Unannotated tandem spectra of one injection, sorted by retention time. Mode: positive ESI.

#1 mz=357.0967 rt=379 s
189.043 5
233.069 15
277.095 27
321.121 100

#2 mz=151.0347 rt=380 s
73.002 15
84.957 9
86.954 35
88.999 18
92.997 5
102.944 12
103.014 100
105.005 4
106.980 7
109.028 12
116.975 6
119.006 41
121.010 8
122.965 5
133.025 38

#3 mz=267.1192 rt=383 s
73.027 5
76.926 7
98.094 10
123.042 22
136.920 8
170.925 4
174.882 10
179.102 83
184.827 6
187.825 7
191.064 11
194.947 29
203.107 4
207.095 18
209.078 38
209.944 6
215.865 9
220.887 27
225.925 6
230.938 10
234.965 12
235.043 6
235.117 9
248.906 11
249.110 19
249.846 16
267.117 100

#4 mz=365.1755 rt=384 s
56.965 5
171.059 4
189.044 19
232.997 4
233.069 85
234.069 4
249.085 6
254.895 4
257.098 5
268.890 4
287.109 7
294.890 4
301.125 23
303.142 7
306.883 6
319.106 8
333.154 50
334.151 5
346.901 4
347.165 30
365.176 100

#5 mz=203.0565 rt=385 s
84.959 36
115.008 4
115.920 8
122.968 21
128.985 7
129.038 5
134.941 17
136.984 5
138.933 7
138.963 17
143.160 5
144.889 6
148.961 5
152.979 100
157.053 4
166.992 9
170.990 5
185.007 12
203.055 6

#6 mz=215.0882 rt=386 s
84.960 64
112.986 11
136.930 100
137.058 5
140.916 56
164.950 14
165.019 9
168.952 18
170.930 6
178.928 12
182.966 7
186.932 9
198.846 12
199.901 16
215.088 78

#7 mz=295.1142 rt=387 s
84.959 10
87.043 7
114.089 10
119.048 11
132.950 3
136.075 5
162.036 12
187.907 7
191.142 4
201.868 5
207.096 30
218.916 7
226.904 6
227.827 2
230.832 3
230.891 3
232.093 10
232.896 13
232.918 9
244.921 2
244.967 22
249.111 7
259.892 5
264.995 5
266.211 10
268.230 2
278.977 7
295.114 100

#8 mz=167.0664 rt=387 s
84.961 2
116.986 11
134.885 3
134.908 1
134.958 25
135.024 4
148.934 3
148.948 3
149.010 15
150.047 1
167.067 100

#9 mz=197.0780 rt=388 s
68.046 24
80.946 21
86.961 14
123.042 90
124.017 24
132.902 100
133.023 42
133.969 33
134.962 27
136.931 19
137.056 8
146.956 8
147.007 26
147.118 6
147.960 24
148.964 25
149.013 44
150.952 24
152.068 18
152.920 30
161.182 4
164.945 42
164.962 57
178.907 80
178.931 53
178.974 24
178.997 11
197.077 38

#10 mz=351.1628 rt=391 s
67.014 16
87.045 9
113.018 8
129.053 15
141.052 9
189.039 9
208.936 11
216.096 17
217.989 8
227.927 14
252.044 9
257.839 11
258.903 10
268.867 9
268.906 8
274.319 9
275.111 12
276.879 10
277.096 26
282.876 14
292.850 9
300.917 19
301.120 14
318.912 11
319.135 100
332.926 7
333.146 37
351.158 64

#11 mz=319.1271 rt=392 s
56.963 5
132.987 4
145.017 9
189.043 22
217.087 5
226.910 4
233.070 16
240.889 5
266.795 5
283.845 4
287.109 100

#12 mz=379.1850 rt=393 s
111.038 7
120.081 4
133.102 5
139.087 4
149.020 4
166.122 6
202.889 3
215.047 6
225.150 3
238.852 4
256.929 9
259.116 5
261.135 3
289.119 3
295.831 3
303.138 23
304.141 8
305.149 3
313.920 4
314.945 3
315.106 9
333.149 15
343.043 6
344.008 3
347.160 66
348.127 3
361.160 17
379.189 100

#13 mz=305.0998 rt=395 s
81.068 17
110.030 18
130.924 10
189.040 27
201.083 31
224.915 23
226.949 22
227.022 7
229.867 6
232.774 8
233.063 27
235.874 42
240.872 21
254.871 9
254.898 26
254.925 6
268.921 22
271.844 29
273.127 14
274.832 15
276.111 8
276.170 5
283.162 12
286.908 8
287.067 23
287.107 67
287.798 10
305.098 100

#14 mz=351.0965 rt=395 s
233.068 15
277.094 100
301.122 5
319.136 11

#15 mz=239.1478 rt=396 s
67.053 27
76.928 67
84.958 100
86.958 35
89.057 54
107.005 46
130.051 39
131.043 96
143.040 44
144.988 17
147.030 51
160.936 63
162.896 42
175.840 12
192.963 85
206.884 37
209.074 28
212.166 9

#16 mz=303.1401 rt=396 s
52.998 3
111.090 3
160.911 1
170.935 1
176.061 2
192.975 1
204.903 5
206.904 4
229.878 4
230.949 5
234.926 5
237.768 1
239.000 3
242.880 2
252.900 6
252.933 2
253.832 10
253.916 4
256.837 3
259.073 2
271.047 2
271.114 5
271.865 1
272.111 3
284.881 6
285.216 2
303.141 100

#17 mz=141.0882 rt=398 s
57.035 39
57.981 62
74.928 8
76.927 69
77.912 5
79.014 100
79.053 8
80.946 10
89.014 20
90.976 14
94.959 34
97.971 19
97.990 4
109.021 30
112.993 71
122.948 39

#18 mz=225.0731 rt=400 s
61.009 28
84.959 100
107.034 9
122.928 12
153.009 28
162.926 25
172.968 32
173.965 21
174.929 30
174.948 14
188.927 32
192.942 15
193.079 21
206.939 8

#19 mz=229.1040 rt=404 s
58.064 24
74.020 4
83.081 9
84.956 6
85.036 10
97.010 6
113.005 29
122.976 20
127.039 12
135.082 7
136.934 25
137.091 13
150.968 23
155.889 18
164.946 38
164.985 17
170.870 6
176.041 9
178.955 10
184.903 16
192.936 16
197.080 78
197.130 4
202.889 37
210.904 18
210.975 19
211.068 9
229.102 100

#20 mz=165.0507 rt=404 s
56.941 22
57.018 11
62.990 8
68.981 20
84.960 10
86.953 52
87.020 13
87.961 6
88.968 100
91.010 13
98.956 6
100.932 66
101.009 14
103.013 22
116.920 6
116.992 11
117.031 14
128.939 7
132.904 24
132.956 7
133.024 7
135.025 7
141.018 7
146.936 11
146.958 9
147.001 11
147.040 6
152.987 6

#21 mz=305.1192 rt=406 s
58.063 24
80.946 11
84.958 20
96.019 12
109.062 13
139.036 5
143.018 7
153.051 6
171.913 6
175.074 6
199.058 18
204.901 9
226.933 13
228.894 6
233.066 5
236.854 5
242.827 8
244.944 7
245.098 29
250.903 15
254.940 8
255.852 6
258.945 7
273.089 10
273.131 40
287.111 68
287.864 7
305.120 100

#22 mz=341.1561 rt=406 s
67.053 10
83.010 10
89.060 5
153.049 7
165.048 7
170.989 10
175.138 22
180.877 8
181.086 9
183.061 100
191.065 10
209.078 75
223.094 9
228.142 5
234.873 7
236.948 8
240.930 10
246.874 10
250.993 15
251.057 6
258.944 11
273.058 9
286.913 9
290.906 12
290.933 7
292.884 6
323.052 11
341.157 70

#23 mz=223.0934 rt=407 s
58.960 27
84.960 100
97.022 9
119.048 23
127.006 30
133.082 32
153.883 12
156.945 30
159.968 38
160.958 13
160.987 24
169.028 25
172.939 36
176.991 28
178.117 46
178.156 4
183.004 6
186.965 8
187.978 57
190.943 15
191.102 13
204.886 49
210.989 52
214.877 6
223.096 92

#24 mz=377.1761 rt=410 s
79.050 4
123.079 3
129.054 2
175.109 3
186.036 2
211.093 2
227.057 4
232.963 2
251.098 2
257.094 3
280.991 4
294.851 2
296.896 2
299.036 2
299.950 3
300.884 2
301.120 3
304.833 2
322.867 2
322.954 3
333.137 2
345.110 6
345.146 10
345.184 2
346.153 3
354.035 4
358.897 2
377.176 100

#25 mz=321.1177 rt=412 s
68.021 9
74.058 8
80.949 6
100.076 13
197.039 9
219.024 15
219.088 10
223.023 9
229.071 15
233.114 9
234.071 8
235.906 11
238.871 6
251.949 8
252.872 7
252.928 6
252.984 8
256.878 15
266.946 7
273.093 100
274.890 6
275.116 7
277.097 7
284.894 8
288.855 9
289.113 25
302.890 9
313.212 12

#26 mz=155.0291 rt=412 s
90.979 5
122.928 42
123.003 100
136.929 10
139.936 5
155.029 46

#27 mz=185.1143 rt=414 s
56.960 12
70.981 39
88.955 46
97.027 20
97.101 5
98.973 6
104.953 9
112.073 19
120.953 43
121.006 30
122.967 77
134.961 8
135.014 38
136.985 100
137.034 34
148.953 34
152.904 12
152.981 60
153.059 13
154.861 5
154.980 14
166.993 17
185.113 73

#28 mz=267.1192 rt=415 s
198.930 16
204.893 5
206.984 5
209.079 2
212.916 6
230.890 3
230.925 4
231.064 5
234.910 16
234.969 2
235.882 22
235.950 2
238.192 2
248.924 3
248.969 26
258.944 10
267.117 100

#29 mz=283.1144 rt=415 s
83.050 15
84.956 14
84.966 9
89.025 30
121.059 32
134.086 12
137.997 11
142.122 20
147.079 37
156.949 4
166.063 56
174.094 62
186.998 39
200.919 9
204.914 67
204.979 35
209.075 52
209.869 12
214.945 36
232.945 9
236.853 28
246.911 9
264.222 5
283.118 100

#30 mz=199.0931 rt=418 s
116.928 4
120.952 12
135.021 12
136.983 5
138.962 2
148.946 28
148.977 1
149.002 1
151.000 21
151.040 1
152.900 6
166.951 9
168.976 7
169.091 4
199.092 100

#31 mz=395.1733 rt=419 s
85.012 10
126.027 10
141.049 5
171.045 6
175.921 5
199.057 9
219.029 5
223.049 4
243.102 4
253.188 10
273.134 7
288.140 4
298.853 4
326.872 4
331.153 7
333.150 36
335.090 7
336.819 4
345.149 14
349.170 11
351.185 6
363.158 24
377.160 100

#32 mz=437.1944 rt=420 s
261.066 5
265.149 3
290.976 3
293.142 4
375.178 77
383.055 4
391.146 4
393.185 6
419.183 21
437.195 100

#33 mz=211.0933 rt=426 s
80.946 39
84.946 11
84.958 71
84.991 5
91.053 30
104.910 62
120.044 35
123.040 25
131.008 32
146.152 8
146.918 10
146.960 16
149.015 24
157.054 38
161.016 22
164.933 19
166.936 21
174.823 10
174.875 28
178.952 12
178.974 31
179.040 4
180.993 100
192.936 32
192.986 27
193.081 19

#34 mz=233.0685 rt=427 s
58.065 8
70.980 57
84.995 9
86.954 24
97.033 9
99.011 15
125.025 7
129.022 64
136.932 23
143.035 7
147.102 7
157.896 23
157.942 10
158.983 9
166.921 10
168.953 9
169.014 10
171.058 14
172.929 7
178.971 12
186.889 13
187.065 100
188.070 15
196.992 9
200.925 10
203.053 7
204.085 9
215.011 17

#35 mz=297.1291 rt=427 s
57.069 11
80.947 10
84.959 18
153.050 15
173.908 25
175.032 14
181.016 12
188.997 17
193.045 14
196.998 10
197.907 12
197.982 25
200.800 15
203.060 10
210.909 17
223.092 21
228.910 17
229.920 9
232.769 9
232.911 18
247.878 10
252.142 11
253.157 10
264.919 11
274.892 11
277.105 13
278.933 10
297.132 100

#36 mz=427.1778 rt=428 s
68.020 12
95.048 16
111.040 14
112.048 18
127.036 33
139.073 12
141.053 19
142.060 48
143.032 13
156.073 58
170.091 24
186.085 26
199.093 42
214.116 29
215.087 55
235.092 18
257.107 13
261.128 26
273.131 27
276.886 18
280.095 12
289.121 27
291.135 22
314.163 18
319.130 24
391.174 19
395.141 13
409.165 100

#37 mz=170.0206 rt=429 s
56.963 6
57.068 20
75.070 8
77.924 42
82.072 42
82.088 13
89.997 10
91.900 53
98.055 19
104.953 24
119.007 20
120.007 34
123.118 41
125.933 16
126.940 12
130.948 32
133.900 37
134.020 39
134.941 100
142.934 48
152.024 51
152.978 38

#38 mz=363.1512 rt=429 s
61.007 5
107.045 6
116.069 7
130.104 4
145.017 13
171.103 7
183.031 5
189.041 15
208.955 8
229.067 18
233.068 25
236.853 4
277.095 84
287.105 9
315.075 6
331.135 100
337.809 4
345.149 4

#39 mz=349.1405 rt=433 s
59.046 11
70.064 6
97.026 5
111.042 6
119.088 9
129.065 11
139.036 11
155.028 16
183.061 10
189.072 9
199.057 8
229.067 17
259.075 10
261.071 8
274.918 5
275.112 8
277.093 5
278.889 8
298.931 6
303.141 74
312.952 6
317.156 48
321.121 9
328.930 7
331.135 67
346.142 9
347.127 8
349.145 100

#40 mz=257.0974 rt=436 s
84.959 4
99.046 14
125.045 11
148.866 4
160.936 9
161.872 12
172.019 4
178.954 5
181.048 3
186.906 5
188.908 10
192.845 2
192.939 11
194.934 10
205.914 2
207.004 3
207.834 2
209.897 4
211.897 2
215.928 2
220.882 17
238.857 6
238.958 7
238.997 3
257.098 100

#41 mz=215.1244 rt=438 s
84.958 14
98.976 4
108.963 9
118.923 7
121.047 2
125.025 3
134.920 5
136.931 45
137.063 3
137.099 8
140.915 11
143.118 5
150.912 6
150.968 3
164.959 12
165.039 4
166.050 3
167.095 3
168.951 5
169.969 4
170.926 4
178.929 3
178.973 3
180.105 2
182.961 5
196.983 13
215.123 100

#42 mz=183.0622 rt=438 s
60.054 47
84.957 14
95.082 22
103.011 26
118.917 65
118.961 27
122.053 38
122.983 51
123.009 18
123.079 12
129.040 12
132.902 60
132.983 32
133.024 100
136.929 73
138.088 68
138.911 24
141.087 43
150.069 19
151.031 35
160.988 15
163.964 18
164.920 34
165.025 25
165.090 20
165.898 14
178.923 12
183.061 41

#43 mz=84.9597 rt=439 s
55.934 12
55.955 2
56.940 15
56.965 8
84.959 100

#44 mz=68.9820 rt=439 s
52.129 31
63.072 14
64.266 14
68.985 100

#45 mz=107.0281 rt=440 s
56.963 11
59.005 41
68.983 8
74.930 32
75.002 100
76.996 19
77.015 14
78.985 8
88.952 25
88.963 15
89.016 23
91.051 5

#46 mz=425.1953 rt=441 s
95.052 22
109.075 25
125.057 34
141.033 28
201.071 41
216.092 20
223.019 23
225.111 26
231.051 24
243.084 25
245.096 40
246.098 22
289.101 21
289.123 19
305.837 23
310.909 24
313.829 25
319.024 23
319.133 33
322.877 34
333.151 21
337.167 28
338.875 25
345.864 38
393.143 31
393.198 94
407.151 21
407.183 100

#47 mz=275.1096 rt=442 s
75.015 6
84.958 25
85.046 7
109.078 2
141.047 21
153.054 6
175.084 5
179.169 3
180.873 15
181.025 12
195.087 17
196.942 28
196.975 3
224.883 18
224.907 52
229.888 9
242.916 10
243.119 39
243.949 8
243.968 6
245.097 52
256.981 23
275.108 100

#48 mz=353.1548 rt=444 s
61.039 19
73.030 17
110.068 12
116.929 26
145.049 16
149.092 9
168.101 11
180.974 16
209.076 53
222.886 21
223.055 13
241.108 13
247.129 23
253.120 8
256.906 9
265.140 71
284.872 16
284.958 14
286.983 11
299.891 9
300.903 14
302.885 16
303.882 8
305.100 14
307.108 8
316.891 10
334.861 19
353.154 100

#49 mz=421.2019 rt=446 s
88.977 3
95.010 6
97.063 5
109.077 11
120.080 7
169.086 3
171.028 5
178.003 3
185.133 4
189.043 4
225.040 4
233.075 9
236.895 4
250.039 5
251.057 7
251.916 5
257.044 4
274.036 3
277.092 3
286.773 3
310.901 10
336.953 3
339.862 3
352.840 3
357.702 4
373.663 5
389.172 22
421.202 100

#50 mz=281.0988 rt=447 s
87.044 16
90.974 10
113.022 5
123.040 14
161.890 5
165.051 7
175.095 4
180.068 4
184.870 9
191.040 8
198.930 19
198.966 4
204.956 4
212.947 11
216.939 29
217.069 3
219.100 4
230.910 9
230.957 38
234.947 10
244.967 10
245.080 8
245.872 5
248.975 4
249.116 3
262.864 6
263.124 6
281.096 100

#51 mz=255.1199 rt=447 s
80.021 28
80.947 30
84.957 24
100.014 56
124.071 10
125.069 44
127.080 24
148.949 19
151.973 10
154.876 20
160.897 32
162.050 39
169.046 29
170.937 39
172.953 9
181.082 100
186.966 56
188.946 15
190.938 11
190.998 14
194.935 9
204.979 8
208.126 21
225.849 14
228.153 25
236.895 10
236.949 15
237.859 19

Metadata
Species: Mus musculus
Instrument: 6545 Q-TOF LC/MS
Health: ARDS model
Extract: chloroform-methanol-water (1:3:1)
Treatment: LPS ARDS plus IL10 engineered EVs
Latitude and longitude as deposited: 40.00 N, 83.02 W
Material: bronchoalveolar lavage fluid
Study: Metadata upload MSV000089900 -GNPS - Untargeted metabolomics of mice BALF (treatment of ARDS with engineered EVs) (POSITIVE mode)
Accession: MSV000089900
